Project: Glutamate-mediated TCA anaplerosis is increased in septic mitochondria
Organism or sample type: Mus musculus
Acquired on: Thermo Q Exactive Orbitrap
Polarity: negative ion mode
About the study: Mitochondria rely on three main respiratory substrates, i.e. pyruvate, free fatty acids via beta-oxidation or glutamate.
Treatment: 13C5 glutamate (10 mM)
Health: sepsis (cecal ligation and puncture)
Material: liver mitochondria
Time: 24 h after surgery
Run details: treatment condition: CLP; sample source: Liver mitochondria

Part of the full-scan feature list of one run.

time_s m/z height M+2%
379 324.112 6.1e5 -
379 102.038 5.0e5 -
379 434.142 3.7e5 -
379 121.033 3.4e5 -
380 141.017 2.8e6 -
380 203.068 7.8e5 -
380 215.141 7.7e5 -
380 185.057 7.1e5 -
380 160.117 6.1e5 -
380 205.110 2.8e5 -
380 341.089 2.4e5 -
380 341.081 4.3e5 -
380 499.168 3.6e5 -
380 456.124 2.0e5 -
381 255.061 2.3e5 -
381 102.976 3.1e5 -
382 347.097 2.3e6 -
383 521.150 3.5e5 -
383 229.084 4.9e5 -
383 233.054 3.1e5 18
384 369.080 6.6e5 -
384 106.070 4.6e6 -
384 233.067 1.5e6 -
384 208.066 1.3e6 -
384 363.063 2.3e5 -
385 167.022 7.4e5 -
385 277.093 2.4e5 -
385 249.032 4.6e5 -
386 243.100 6.6e5 -
387 119.035 2.9e5 -
388 219.051 2.1e5 -
390 172.042 2.2e5 -
391 306.083 1.7e6 -
391 328.065 3.7e5 -
392 136.044 7.6e5 -
392 88.041 5.6e5 -
392 114.020 2.6e5 -
394 287.051 3.3e5 -
394 251.108 2.0e5 -
394 274.105 1.7e6 -
394 214.034 3.4e5 -
394 296.087 2.6e5 -
394 274.093 2.5e5 -
395 269.077 3.0e5 -
397 119.035 3.2e5 -
398 171.042 4.0e5 -
399 211.034 4.2e5 -
400 236.016 4.4e5 -
400 132.067 2.1e5 -
400 113.025 2.1e5 -
402 231.136 3.0e5 -
402 241.033 2.0e5 -
406 272.163 8.4e5 -
406 208.066 1.2e6 -
407 217.084 3.2e6 -
407 239.066 1.1e6 -
407 219.063 3.4e5 -
407 199.073 5.0e5 -
407 241.045 4.4e5 -
407 201.052 3.9e5 -
407 246.074 2.2e5 -
408 228.064 2.2e5 -
410 140.109 1.9e6 -
410 156.103 1.5e6 -
410 322.188 5.5e5 -
410 98.061 2.3e5 -
411 255.049 1.5e6 -
411 208.066 1.0e6 -
411 262.167 5.4e5 -
415 333.108 5.2e5 -
415 280.178 2.8e5 -
415 337.052 2.4e5 -
416 202.988 2.7e5 -
419 154.013 9.3e5 -
420 361.139 2.9e5 -
420 133.052 2.6e6 -
420 333.060 6.3e5 -
422 279.136 3.3e6 -
422 119.035 3.8e5 -
423 269.077 1.0e6 -
423 292.131 4.2e6 -
423 247.095 3.4e6 -
423 260.090 5.4e5 -
423 242.079 3.9e5 -
423 282.072 2.8e5 -
423 258.039 2.2e5 -
427 374.135 2.6e5 -
429 221.094 2.0e6 -
430 329.116 5.1e5 -
433 249.109 3.0e5 -
438 225.050 7.4e5 -
439 185.057 5.4e5 -
439 133.052 2.0e6 -
439 203.068 4.2e5 -
442 330.168 2.6e5 -
442 299.007 5.4e5 -
442 286.178 2.9e5 -
443 133.052 1.9e6 -
443 372.190 3.4e5 -
444 313.146 3.0e5 -
445 119.035 4.4e5 -
446 127.002 1.6e6 -
448 679.195 2.0e5 -
449 193.036 3.7e5 -
451 233.097 2.0e6 -
451 133.052 1.7e6 -
451 155.119 6.3e5 -
452 119.035 4.5e5 -
452 315.101 2.4e5 -
455 215.068 4.2e5 -
455 103.040 3.2e6 -
455 127.015 1.7e6 -
455 255.061 7.5e5 -
455 233.079 6.2e5 -
455 113.025 2.5e5 -
456 209.005 2.2e5 -
462 103.040 3.5e6 -
462 127.015 1.7e6 -
466 156.991 2.8e5 -
468 119.035 4.7e5 -
468 171.028 4.1e5 -
468 299.007 7.3e5 -
469 195.052 4.0e5 -
471 187.042 2.6e5 -
473 288.158 4.1e5 -
474 317.113 2.2e6 -
474 325.018 2.0e5 -
475 399.117 4.0e5 -
475 414.237 2.3e5 -
477 385.101 3.8e5 -
477 202.030 2.0e5 -
478 303.097 2.3e6 -
478 451.269 4.1e5 -
478 347.124 2.3e5 -
478 317.127 3.7e5 -
479 333.108 1.1e6 -
479 164.072 2.2e5 -
480 103.040 4.2e6 -
480 127.015 1.8e6 -
480 87.009 5.9e5 -
480 119.035 4.8e5 -
480 415.112 2.2e5 -
481 346.163 3.7e5 -
481 292.131 4.2e6 -
481 351.180 2.8e5 -
482 374.135 3.2e5 -
483 134.048 4.4e6 -
483 314.210 5.7e5 -
484 528.187 5.6e5 -
484 203.024 4.6e5 -
485 320.163 8.0e5 -
486 277.120 3.1e5 -
486 107.037 2.4e5 -
487 266.090 2.3e6 -
487 127.015 1.5e6 -
487 302.067 1.2e6 31
487 370.138 4.7e5 14
487 312.096 2.8e5 -
487 135.045 2.4e5 -
487 302.173 4.6e5 -
487 536.286 3.5e5 -
488 378.216 3.4e5 -
488 217.004 4.7e6 -
488 103.040 4.3e6 -
488 305.024 9.6e5 -
488 155.002 3.1e5 -
488 381.011 2.9e5 -
488 336.158 2.3e5 -
490 283.030 6.0e5 -
492 201.026 3.1e6 -
493 103.040 4.9e6 -
493 249.979 2.3e5 -
493 187.109 1.7e6 -
493 313.103 1.3e6 -
493 335.085 8.6e5 -
493 248.097 2.3e5 -
493 287.995 2.3e5 -
494 321.131 3.2e6 -
494 343.113 1.1e6 -
494 253.082 7.4e5 -
494 365.096 3.4e5 -
494 232.097 2.3e5 -
494 172.135 2.2e5 -
494 115.088 2.1e5 -
494 365.158 2.7e5 -
495 316.189 2.0e5 -
496 247.113 4.2e6 4
496 329.116 4.1e5 -
497 290.116 1.4e6 -
497 429.127 3.3e5 -
498 151.063 4.8e6 -
498 221.094 3.6e6 -
498 347.123 1.8e6 -
498 133.052 1.1e6 -
498 202.027 4.2e5 -
498 291.990 3.9e5 -
498 391.150 2.2e5 -
499 116.036 3.7e5 -
499 183.028 2.6e5 -
499 346.077 2.0e5 -
499 343.092 4.7e6 2
499 365.074 1.1e6 -
499 105.020 5.0e5 -
499 284.163 4.4e5 -
499 157.012 3.8e5 -
499 201.039 2.5e5 -
500 406.098 1.5e6 -
500 373.174 4.0e5 -
501 360.179 9.9e5 -
501 365.196 2.1e5 -
502 291.103 3.9e5 -
502 387.028 4.1e5 -
503 223.021 1.6e6 -
505 214.182 4.7e5 -
505 119.035 4.0e5 -
505 218.007 3.1e5 -
506 331.142 4.2e5 -
506 431.104 2.1e5 -
506 355.089 5.5e5 -
506 249.129 3.8e5 -
506 249.056 3.4e5 -
506 354.117 3.0e5 -
507 267.097 4.6e6 1
507 327.118 1.5e6 -
507 201.125 1.2e6 -
507 349.100 1.2e6 -
507 272.114 1.1e6 -
507 227.105 5.3e5 -
507 255.149 4.7e5 -
507 332.135 3.9e5 -
507 371.145 3.4e5 -
507 116.072 2.9e5 -
507 246.112 2.9e5 -
507 205.139 2.7e5 -
507 303.074 2.5e5 -
507 157.135 2.2e5 -
508 78.959 1.1e6 -
508 317.113 1.1e6 -
508 181.010 3.2e5 -
508 343.083 2.0e5 -
509 256.125 1.1e6 -
509 278.107 4.3e5 -
510 327.047 2.5e6 -
510 409.051 4.8e5 -
510 152.996 4.3e5 -
510 171.007 2.3e5 -
510 371.074 2.2e5 -
510 303.003 2.0e5 -
511 360.119 4.3e5 -
512 279.136 4.3e5 -
512 261.030 2.5e5 -
513 298.178 2.2e6 -
513 96.970 3.7e6 -
513 185.044 2.1e6 -
513 229.070 4.9e5 -
513 221.026 2.1e5 -
513 380.182 2.0e5 -
514 341.110 1.8e6 -
514 401.132 8.2e5 -
514 582.124 6.6e5 -
514 267.047 3.3e5 -
514 234.136 2.5e5 -
515 78.959 3.3e6 -
515 560.142 9.2e5 -
515 279.568 7.1e5 -
515 483.135 3.1e5 -
515 160.999 2.7e5 -
515 308.100 3.2e6 -
515 174.114 1.5e6 -
515 390.103 5.9e5 -
515 179.057 2.9e5 -
516 117.056 2.0e5 -
517 282.959 7.7e5 -
517 343.996 4.4e5 -
517 99.009 4.1e5 -
517 204.052 2.6e5 -
518 396.116 1.1e6 -
518 260.977 7.9e5 -
518 357.105 3.2e5 -
518 280.169 1.7e6 -
518 276.942 3.4e5 -
518 174.947 3.3e5 -
518 296.164 2.4e5 -
518 305.003 2.0e5 -
518 260.893 2.0e5 -
519 220.083 1.1e6 -
519 298.933 5.0e5 -
519 260.964 3.0e5 -
519 242.066 2.3e5 -
519 532.843 2.1e5 -
519 216.929 3.6e6 -
519 404.062 3.2e6 2
519 259.023 2.4e6 -
519 194.947 2.0e6 -
519 376.137 1.3e6 -
519 388.087 1.3e6 -
519 198.919 1.3e6 -
519 176.936 1.3e6 -
519 342.061 9.4e5 33
519 426.044 7.2e5 -
519 314.906 6.4e5 -
519 336.888 6.2e5 -
519 439.088 5.8e5 -
519 254.960 4.3e5 -
519 421.067 4.1e5 -
519 271.023 3.8e5 -
519 434.866 3.7e5 -
519 238.911 3.6e5 -
519 456.848 2.8e5 -
519 158.926 2.6e5 -
519 524.021 2.5e5 -
519 412.884 2.2e5 -
519 201.018 2.1e5 -
520 178.973 4.6e6 2
520 223.000 1.5e6 -
520 282.123 7.3e5 -
520 238.982 2.3e5 -
520 200.955 3.2e5 -
520 281.173 2.2e5 -
521 119.035 6.9e5 -
521 209.067 3.7e5 -
521 96.972 2.0e5 -
522 207.052 3.6e6 -
522 140.918 1.2e6 -
522 122.907 3.6e6 -
522 289.055 3.2e5 -
523 113.025 2.4e5 -
523 99.009 3.0e5 -
523 285.087 2.5e5 -
523 342.113 2.3e5 -
524 309.144 4.0e5 -
525 114.056 1.3e6 -
525 229.084 6.9e5 -
525 251.066 6.2e5 -
525 430.054 5.6e5 -
525 257.022 3.7e5 -
525 235.040 3.4e5 -
525 265.082 3.3e5 -
525 171.028 3.2e5 -
525 187.010 2.2e5 -
525 127.002 2.4e6 -
525 251.078 4.2e5 -
525 202.988 3.1e5 -
525 209.005 2.4e5 -
526 378.106 3.1e5 -
526 124.992 6.0e5 -
526 154.929 5.8e5 -
526 146.046 5.3e5 -
527 134.895 1.3e6 -
527 298.144 3.8e5 41
527 274.153 3.3e5 -
527 132.947 2.6e5 -
527 330.134 2.4e5 -
527 321.233 2.1e5 -
527 176.057 2.0e5 -
528 197.809 3.3e6 -
528 199.806 1.6e6 -
528 233.079 9.9e5 -
528 72.943 8.3e5 -
528 272.156 4.9e5 -
528 136.892 4.2e5 -
528 200.099 3.9e5 -
528 203.068 3.5e5 -
528 201.803 3.2e5 -
528 202.096 2.8e5 -
528 160.842 2.7e5 -
528 162.840 2.4e5 -
528 70.946 6.9e5 -
529 89.025 2.7e6 -
529 374.087 2.3e6 32
529 176.982 2.4e5 -
529 133.052 4.0e6 -
529 92.928 1.1e6 -
529 94.925 7.6e5 -
529 326.066 7.1e5 -
529 265.113 3.1e5 -
529 192.959 2.6e5 -
529 328.063 2.4e5 -
530 377.087 1.7e6 31
530 119.035 1.2e6 -
530 116.973 1.0e6 -
530 396.069 4.2e5 37
530 187.073 4.0e5 -
530 118.970 3.4e5 -
530 436.088 2.7e5 -
531 285.100 2.3e5 -
531 146.983 8.8e5 -
531 420.114 4.4e5 -
531 148.980 2.5e5 -
531 261.042 2.1e5 -
532 243.100 1.0e6 -
532 265.082 3.4e5 -
532 99.009 3.4e5 -
532 247.015 2.3e5 -
532 278.116 2.3e5 -
532 171.028 2.2e6 -
532 201.039 1.3e6 -
532 92.035 5.5e5 -
532 208.984 5.4e5 -
532 280.169 2.9e5 -
